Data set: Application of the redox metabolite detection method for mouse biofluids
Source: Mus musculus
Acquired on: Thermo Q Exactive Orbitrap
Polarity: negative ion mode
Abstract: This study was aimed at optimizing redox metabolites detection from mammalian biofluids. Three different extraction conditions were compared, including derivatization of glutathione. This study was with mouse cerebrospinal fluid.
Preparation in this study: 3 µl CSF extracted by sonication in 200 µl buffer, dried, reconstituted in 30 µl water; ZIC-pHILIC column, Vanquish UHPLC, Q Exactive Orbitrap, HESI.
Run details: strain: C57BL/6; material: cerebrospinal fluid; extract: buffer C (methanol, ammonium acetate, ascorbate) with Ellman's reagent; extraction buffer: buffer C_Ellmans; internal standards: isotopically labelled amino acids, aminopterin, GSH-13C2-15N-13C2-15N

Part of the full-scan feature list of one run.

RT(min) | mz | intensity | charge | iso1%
19.81 | 767.418 | 1.1e5 | - | -
19.81 | 944.027 | 1.0e5 | - | -
19.81 | 838.397 | 7.6e4 | - | -
19.81 | 202.953 | 6.5e4 | - | -
19.81 | 825.397 | 4.8e4 | - | -
19.81 | 931.027 | 4.7e4 | - | -
19.83 | 802.739 | 1.8e5 | - | -
19.83 | 754.422 | 3.9e4 | - | -
19.86 | 771.748 | 3.0e5 | - | -
19.86 | 792.246 | 5.6e4 | - | -
19.86 | 874.050 | 4.5e4 | - | -
19.91 | 107.050 | 3.2e4 | - | -
19.96 | 735.752 | 4.0e4 | - | -
19.96 | 900.697 | 3.6e4 | - | -
19.96 | 852.715 | 3.6e4 | - | -
19.96 | 794.734 | 3.3e4 | - | -
19.99 | 894.704 | 4.8e4 | - | -
19.99 | 386.881 | 4.4e4 | - | -
19.99 | 450.842 | 4.1e4 | - | -
19.99 | 576.803 | 3.7e4 | - | -
20.01 | 439.863 | 5.0e4 | - | -
20.01 | 885.700 | 4.5e4 | - | -
20.01 | 832.716 | 3.7e4 | - | -
20.01 | 505.834 | 3.3e4 | - | -
20.01 | 609.790 | 3.2e4 | - | -
20.04 | 620.786 | 5.6e4 | - | -
20.04 | 673.770 | 5.4e4 | - | -
20.04 | 523.820 | 4.3e4 | - | -
20.04 | 311.891 | 3.9e4 | - | -
20.04 | 556.807 | 3.7e4 | - | -
20.04 | 356.885 | 3.4e4 | - | -
20.06 | 693.765 | 5.3e4 | - | -
20.06 | 746.748 | 3.7e4 | - | -
20.06 | 779.735 | 3.5e4 | - | -
20.09 | 355.873 | 8.1e4 | - | -
20.09 | 291.895 | 4.9e4 | - | -
20.09 | 567.802 | 4.1e4 | - | -
20.09 | 799.731 | 4.0e4 | - | -
20.11 | 640.781 | 5.2e4 | - | -
20.11 | 840.705 | 7.6e4 | - | -
